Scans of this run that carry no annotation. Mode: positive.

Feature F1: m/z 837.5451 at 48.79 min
  95.085 5
  124.938 4
  146.981 61
  184.073 100
  185.076 16
  207.998 10
  227.199 35
  228.204 9
  255.233 4
  345.809 4
  547.470 18
  569.452 73
  652.535 12
  654.370 5
  654.613 19
  693.443 54
  752.517 37
  778.601 7

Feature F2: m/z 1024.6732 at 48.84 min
  283.312 16
  309.296 16
  520.586 47
  597.486 7
  682.591 6
  716.609 6
  838.618 6
  844.808 20
  862.617 19
  866.781 7
  875.746 6
  882.825 7
  964.862 7
  989.285 6
  992.686 14
  993.756 7
  1006.734 100
  1007.806 9

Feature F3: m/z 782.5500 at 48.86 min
  184.042 100
  185.017 28
  186.056 8
  207.976 3
  262.168 2
  304.304 2
  479.523 4
  575.595 2
  597.632 4
  599.583 5
  641.582 20
  647.617 2
  695.548 10
  723.558 23
  724.762 3
  739.685 2
  763.943 2
  764.660 10

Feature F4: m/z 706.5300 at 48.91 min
  125.000 2
  184.073 100
  185.077 24
  186.077 10

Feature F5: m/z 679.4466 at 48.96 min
  124.999 2
  149.059 1
  184.073 100
  185.077 14
  383.139 3
  437.185 2
  439.202 17
  455.197 8
  493.249 8
  495.264 26
  511.260 96
  549.312 9
  551.327 10
  567.322 71
  605.374 7
  623.384 24
  661.435 4
  679.448 4

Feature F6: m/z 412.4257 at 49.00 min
  99.106 2
  255.235 2
  281.096 2
  300.376 31
  301.209 21
  302.292 2
  324.355 2
  327.383 2
  338.385 22
  350.325 2
  351.337 5
  354.368 2
  356.435 3
  366.420 12
  370.350 5
  381.465 3
  394.459 100
  395.413 27

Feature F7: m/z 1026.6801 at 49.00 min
  106.875 7
  133.086 6
  184.072 10
  199.169 13
  227.200 100
  228.203 17
  255.230 53
  256.234 10
  283.262 16
  284.266 8
  309.274 6
  482.888 5
  518.860 5
  618.024 5
  722.568 5
  758.155 6
  807.999 6
  1026.687 6

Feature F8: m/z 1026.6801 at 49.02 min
  227.214 31
  255.231 22
  361.234 6
  413.344 9
  422.312 7
  444.227 6
  519.697 7
  520.846 8
  521.858 6
  684.788 7
  689.602 6
  701.528 6
  864.886 6
  955.605 9
  968.777 8
  985.589 6
  1008.752 100
  1009.766 43

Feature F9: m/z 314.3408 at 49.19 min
  254.256 1
  258.258 2
  296.322 100
  297.309 5

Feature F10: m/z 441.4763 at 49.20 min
  189.107 6
  203.109 8
  231.149 63
  269.278 19
  273.176 50
  283.261 16
  301.058 6
  311.264 6
  315.175 19
  366.693 6
  367.340 8
  381.345 17
  383.157 16
  385.377 10
  405.339 7
  413.435 8
  423.377 100
  424.416 25

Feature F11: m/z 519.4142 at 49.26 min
  151.193 5
  281.007 4
  354.404 5
  355.417 11
  432.473 13
  443.461 5
  459.365 6
  461.566 10
  462.668 4
  463.518 12
  475.563 6
  483.687 8
  485.657 4
  487.545 16
  489.652 6
  501.539 100
  502.475 13
  503.187 5

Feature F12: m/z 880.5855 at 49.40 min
  184.045 100
  287.079 11
  309.320 4
  310.271 3
  552.452 3
  570.478 4
  603.559 3
  606.617 3
  624.837 5
  625.659 17
  767.571 3
  782.906 3
  793.668 8
  818.729 2
  820.646 4
  848.674 6
  862.712 12
  863.760 8

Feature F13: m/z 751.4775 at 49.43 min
  184.058 2
  610.599 10
  647.514 24
  691.687 1
  692.581 1
  705.515 100
  706.171 3
  733.663 2

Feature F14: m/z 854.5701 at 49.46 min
  183.987 100
  544.406 2
  568.506 3
  574.494 3
  599.637 10
  671.548 4
  717.122 2
  724.938 2
  767.556 8
  769.766 2
  794.668 5
  795.650 17
  796.729 2
  808.895 2
  820.774 3
  822.796 2
  836.754 21
  837.749 13

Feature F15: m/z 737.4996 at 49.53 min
  90.922 6
  146.982 7
  184.073 100
  185.077 11
  340.322 8
  361.677 5
  380.823 5
  493.522 6
  501.606 6
  517.303 5
  531.404 5
  552.506 8
  554.488 54
  605.373 14
  639.439 40
  647.420 11
  661.437 21
  678.483 23

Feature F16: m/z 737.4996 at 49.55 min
  184.079 20
  453.360 5
  483.550 5
  551.559 14
  552.625 100
  595.543 8
  596.609 32
  639.476 45
  647.531 5
  661.744 6
  663.502 5
  677.516 9
  678.571 77
  679.500 99
  691.538 15
  718.866 10
  719.601 33
  720.633 21

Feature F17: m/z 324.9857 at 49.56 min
  99.100 5
  109.128 6
  123.135 8
  137.120 9
  154.065 5
  207.177 11
  213.154 8
  226.199 11
  249.968 5
  263.226 5
  265.230 10
  267.194 15
  269.257 22
  279.240 6
  289.277 24
  306.242 12
  307.297 100
  308.165 7

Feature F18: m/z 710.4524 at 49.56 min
  95.086 5
  120.965 12
  164.008 38
  184.073 100
  185.076 13
  186.075 5
  262.249 5
  264.268 6
  309.276 9
  311.294 11
  324.982 6
  325.273 7
  342.991 6
  547.470 24
  569.451 27
  647.422 7
  654.354 7
  667.423 6

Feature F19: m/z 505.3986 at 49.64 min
  95.086 66
  106.879 30
  109.101 98
  111.116 43
  123.116 100
  154.883 34
  159.870 36
  184.073 40
  229.201 29
  270.315 46
  337.320 56
  341.005 42
  362.883 33
  392.847 32
  449.850 35
  487.451 66

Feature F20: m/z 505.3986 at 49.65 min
  123.093 5
  295.178 5
  338.193 3
  393.387 4
  403.435 4
  407.503 3
  431.525 5
  433.515 5
  441.660 3
  445.494 10
  447.474 8
  449.500 6
  463.471 4
  469.553 9
  475.530 6
  487.519 100
  488.436 6
  497.173 10

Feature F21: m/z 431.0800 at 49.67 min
  98.984 7
  149.044 24
  150.043 3
  151.041 8
  167.055 5
  201.127 4
  202.130 4
  208.953 3
  225.042 3
  227.039 3
  326.984 2
  341.016 9
  342.017 9
  343.014 58
  359.027 17
  360.028 15
  361.025 100
  431.086 25

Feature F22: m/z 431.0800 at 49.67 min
  201.134 2
  202.141 2
  314.377 2
  318.931 1
  320.986 3
  341.075 16
  342.079 16
  343.043 100
  343.689 5
  361.039 5
  412.452 1
  413.453 2

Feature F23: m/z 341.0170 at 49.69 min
  90.055 8
  95.085 3
  106.880 3
  197.776 2
  239.854 2
  324.987 12
  325.986 100
  330.312 2
  341.016 36

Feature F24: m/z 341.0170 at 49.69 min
  81.097 8
  83.054 8
  90.044 5
  101.103 5
  109.039 6
  267.252 8
  281.168 9
  282.254 16
  283.271 5
  285.356 9
  297.314 6
  300.330 14
  307.204 6
  313.278 7
  324.361 27
  325.129 61
  326.017 94
  326.993 100

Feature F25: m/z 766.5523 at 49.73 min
  184.085 18
  375.348 3
  392.384 2
  503.592 3
  578.549 2
  579.628 8
  580.631 5
  581.702 17
  625.590 62
  647.527 15
  668.691 3
  679.528 100
  706.705 3
  707.681 5
  708.725 4
  720.649 9
  748.723 18
  749.601 25

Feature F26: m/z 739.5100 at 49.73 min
  95.085 4
  109.101 3
  132.137 3
  155.010 10
  184.073 100
  185.077 11
  211.036 7
  311.258 7
  312.262 8
  597.477 4
  598.489 64
  606.378 6
  608.668 18
  641.439 13
  648.423 8
  662.437 9
  663.440 4
  739.517 25

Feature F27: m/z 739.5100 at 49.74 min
  184.034 5
  311.300 1
  365.395 2
  597.557 8
  598.562 100
  599.476 4
  603.698 2
  607.491 1
  608.803 9
  641.561 9
  648.541 6
  679.618 5
  680.604 26
  681.593 11
  683.538 1
  693.611 1
  720.714 3
  722.280 66

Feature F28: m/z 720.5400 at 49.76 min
  124.999 2
  184.073 100
  185.076 24
  186.077 10
  463.219 1
  720.531 4

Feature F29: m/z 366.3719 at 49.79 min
  97.068 10
  111.117 6
  156.064 4
  170.217 8
  184.153 14
  198.132 25
  212.173 50
  226.210 62
  240.207 79
  254.201 100
  254.998 5
  268.219 95
  282.270 99
  296.274 96
  310.292 81
  324.320 21
  348.306 25
  349.383 7

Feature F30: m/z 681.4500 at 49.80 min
  146.981 4
  262.252 3
  281.247 4
  475.259 5
  494.252 10
  495.256 15
  496.266 5
  497.270 6
  549.310 6
  550.315 31
  551.318 76
  552.329 3
  553.333 7
  605.376 4
  606.377 22
  607.380 100
  625.362 5
  663.442 47

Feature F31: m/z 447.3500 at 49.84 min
  85.093 11
  99.088 10
  141.068 38
  149.000 5
  287.984 2
  289.145 55
  307.176 17
  343.029 5
  429.434 3
  430.448 4
  431.095 100
  431.898 3

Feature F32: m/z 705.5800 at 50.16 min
  184.051 100
  185.036 30
  186.002 11
  686.668 5
  687.671 13

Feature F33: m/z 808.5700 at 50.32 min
  183.990 100
  184.980 26
  185.983 9
  222.082 2
  477.472 1
  537.351 7
  606.434 3
  620.485 1
  621.478 10
  623.582 7
  648.584 2
  649.528 5
  650.509 14
  666.464 7
  667.537 2
  678.627 2
  762.663 6
  790.805 2

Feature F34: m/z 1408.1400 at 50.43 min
  367.204 1
  685.669 2
  686.668 4
  703.649 70
  704.663 100
  705.650 44
  706.369 1
  717.789 2
  718.708 4
  719.660 2
  807.914 1
  886.709 36
  887.745 71
  888.720 37

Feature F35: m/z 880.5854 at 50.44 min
  183.995 80
  227.158 6
  542.518 6
  603.464 6
  613.719 5
  614.715 14
  624.585 13
  625.651 100
  697.598 9
  700.625 7
  741.787 6
  804.745 8
  821.588 12
  822.729 16
  848.705 21
  860.156 6
  862.807 31
  863.925 10

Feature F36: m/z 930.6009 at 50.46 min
  287.000 18
  288.062 18
  309.691 13
  311.126 16
  323.383 13
  328.237 16
  577.032 16
  653.712 16
  664.586 14
  758.838 13
  800.766 14
  802.070 21
  872.427 60
  894.807 15
  896.048 27
  898.743 50
  912.766 100
  913.952 29

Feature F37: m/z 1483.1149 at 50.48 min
  685.699 1
  703.679 55
  704.648 30
  717.743 3
  718.692 2
  780.672 90
  781.656 60
  794.674 10
  795.661 7
  883.763 2
  884.830 1
  904.724 2
  905.618 1
  962.461 1
  963.744 100
  964.732 77
  965.572 2
  1425.191 2

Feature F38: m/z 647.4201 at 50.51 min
  479.234 10
  535.296 65
  591.359 100
  647.422 69

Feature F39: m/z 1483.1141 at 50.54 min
  685.750 3
  703.642 53
  704.626 2
  717.653 3
  779.775 3
  780.633 90
  781.264 4
  794.762 9
  865.763 1
  883.773 2
  886.816 1
  904.799 1
  963.143 8
  963.765 100
  964.880 2
  1424.247 1

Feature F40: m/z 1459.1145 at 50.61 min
  685.633 2
  703.634 53
  717.698 3
  756.596 84
  757.489 3
  770.652 9
  859.886 2
  880.697 2
  886.675 1
  939.682 100
  940.689 2
  1400.229 1

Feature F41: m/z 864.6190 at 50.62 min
  106.880 11
  111.030 7
  163.090 6
  184.073 100
  185.078 11
  233.068 49
  483.958 7
  617.193 7
  661.672 8

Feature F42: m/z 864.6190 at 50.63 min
  521.479 13
  575.535 8
  599.572 14
  631.633 8
  653.716 10
  679.863 15
  680.694 100
  734.677 14
  735.683 9
  780.547 12
  781.924 20
  789.787 11
  806.659 9
  807.613 65
  833.797 52
  835.413 15
  847.730 93
  848.852 23

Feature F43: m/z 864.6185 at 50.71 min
  283.351 3
  520.654 12
  521.600 11
  522.577 10
  540.620 7
  575.527 3
  597.684 3
  609.639 5
  627.582 3
  679.650 58
  715.193 3
  733.616 8
  747.613 4
  788.984 3
  806.642 45
  829.521 3
  846.707 100
  847.612 10

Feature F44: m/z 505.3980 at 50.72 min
  263.305 4
  291.311 3
  305.300 3
  323.211 5
  391.371 3
  417.128 3
  418.462 5
  445.498 9
  447.443 13
  448.736 4
  449.438 15
  469.563 3
  473.516 14
  475.493 72
  476.119 5
  487.497 100
  488.481 7
  496.872 8

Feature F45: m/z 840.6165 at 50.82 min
  95.086 1
  125.000 2
  137.107 1
  146.981 8
  184.073 100
  185.077 3
  227.200 7
  233.067 7
  233.192 2
  277.215 2
  309.278 24
  555.612 1
  571.166 1
  635.507 2
  655.552 5
  657.482 16
  781.474 1
  817.496 1

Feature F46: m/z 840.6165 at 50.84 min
  184.071 6
  227.289 2
  233.107 4
  309.346 12
  627.646 9
  653.558 11
  654.714 20
  655.646 100
  656.550 3
  657.604 6
  699.705 3
  703.653 2
  704.622 3
  742.440 2
  781.638 29
  782.724 9
  822.840 8
  823.766 3

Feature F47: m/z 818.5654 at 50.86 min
  184.006 100
  235.001 12
  236.015 1
  246.103 1
  309.345 1
  457.409 2
  458.471 1
  490.469 1
  508.419 1
  550.391 2
  568.468 1
  633.704 2
  635.454 3
  758.577 3
  759.539 32
  800.716 4
  801.750 1

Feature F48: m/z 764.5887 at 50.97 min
  184.061 33
  184.800 2
  552.437 2
  577.604 11
  578.625 13
  579.627 71
  580.429 2
  623.581 100
  624.505 2
  666.666 2
  705.811 1
  706.674 26
  746.758 4
  747.780 1

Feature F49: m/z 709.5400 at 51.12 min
  124.999 2
  184.073 100
  185.076 36
  186.077 26
  187.081 4

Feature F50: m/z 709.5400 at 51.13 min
  184.107 100
  185.064 35
  186.097 17
  187.108 1

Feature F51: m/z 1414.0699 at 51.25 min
  706.661 78
  707.643 100
  708.622 37
  709.773 1
  720.665 11
  721.674 15
  722.670 5
  792.703 2
  889.712 3
  890.703 7
  891.790 3
  1354.078 3
  1355.138 4

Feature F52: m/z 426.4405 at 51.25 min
  95.085 2
  97.101 3
  101.060 2
  109.101 3
  114.055 3
  114.091 2
  118.049 2
  123.116 2
  272.298 2
  310.310 2
  324.361 5
  354.370 3
  366.374 9
  380.352 2
  392.428 3
  396.419 13
  398.433 5
  408.419 100

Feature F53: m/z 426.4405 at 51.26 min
  111.111 1
  114.116 1
  327.725 1
  339.255 1
  352.403 2
  368.308 2
  370.425 5
  373.408 1
  382.460 1
  391.410 3
  392.478 1
  408.468 100
  409.344 18

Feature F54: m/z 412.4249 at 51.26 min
  270.307 3
  298.355 4
  300.330 40
  301.242 16
  325.162 3
  328.300 7
  352.316 7
  354.340 5
  366.426 10
  367.301 3
  370.459 5
  377.404 8
  378.460 15
  384.469 9
  394.373 86
  395.376 58
  396.271 3
  412.431 100

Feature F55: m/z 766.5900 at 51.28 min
  184.060 20
  185.131 3
  375.326 3
  392.357 4
  554.604 2
  581.654 3
  583.555 17
  597.584 2
  623.595 6
  624.670 11
  625.582 100
  626.445 2
  647.566 4
  668.448 2
  707.534 97
  708.620 10
  748.713 9
  749.599 7

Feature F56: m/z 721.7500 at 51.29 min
  124.999 1
  184.073 100
  185.077 25
  186.077 18
  187.081 3
  198.088 5
  386.276 2

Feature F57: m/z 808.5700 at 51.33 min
  184.038 100
  185.013 32
  186.031 10
  227.193 7
  255.283 2
  283.282 16
  311.323 1
  524.510 1
  537.420 1
  621.607 1
  623.492 4
  650.596 1
  723.715 1
  749.650 2
  790.688 1

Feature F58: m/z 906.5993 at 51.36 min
  184.037 15
  310.128 8
  355.062 6
  364.290 15
  429.143 10
  577.607 6
  609.613 6
  639.568 19
  640.581 100
  650.814 6
  651.628 55
  720.558 51
  721.633 6
  848.651 13
  871.790 6
  874.784 51
  888.616 30
  889.646 15

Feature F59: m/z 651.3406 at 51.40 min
  184.070 1
  195.186 1
  277.310 10
  295.279 76
  295.997 3
  322.035 37
  341.402 3
  371.070 1
  577.609 2
  591.595 3
  593.528 2
  594.547 6
  595.489 8
  605.624 1
  631.855 1
  632.830 8
  634.264 100
  635.383 2

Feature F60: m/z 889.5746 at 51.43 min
  95.086 6
  120.013 4
  120.904 5
  135.115 4
  184.073 100
  185.981 5
  233.068 59
  235.083 11
  265.097 6
  289.251 11
  298.988 7
  317.063 6
  345.278 13
  419.895 5
  470.339 4
  478.221 4
  625.507 5
  629.521 8

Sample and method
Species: Homo sapiens
Mass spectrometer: LTQ Orbitrap Velos
Preparation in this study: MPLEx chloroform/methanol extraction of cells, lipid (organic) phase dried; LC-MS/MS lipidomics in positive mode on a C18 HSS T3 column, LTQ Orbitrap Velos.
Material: primary lung fibroblasts
Time: 36 h
Treatment: mock infection (control)
Method: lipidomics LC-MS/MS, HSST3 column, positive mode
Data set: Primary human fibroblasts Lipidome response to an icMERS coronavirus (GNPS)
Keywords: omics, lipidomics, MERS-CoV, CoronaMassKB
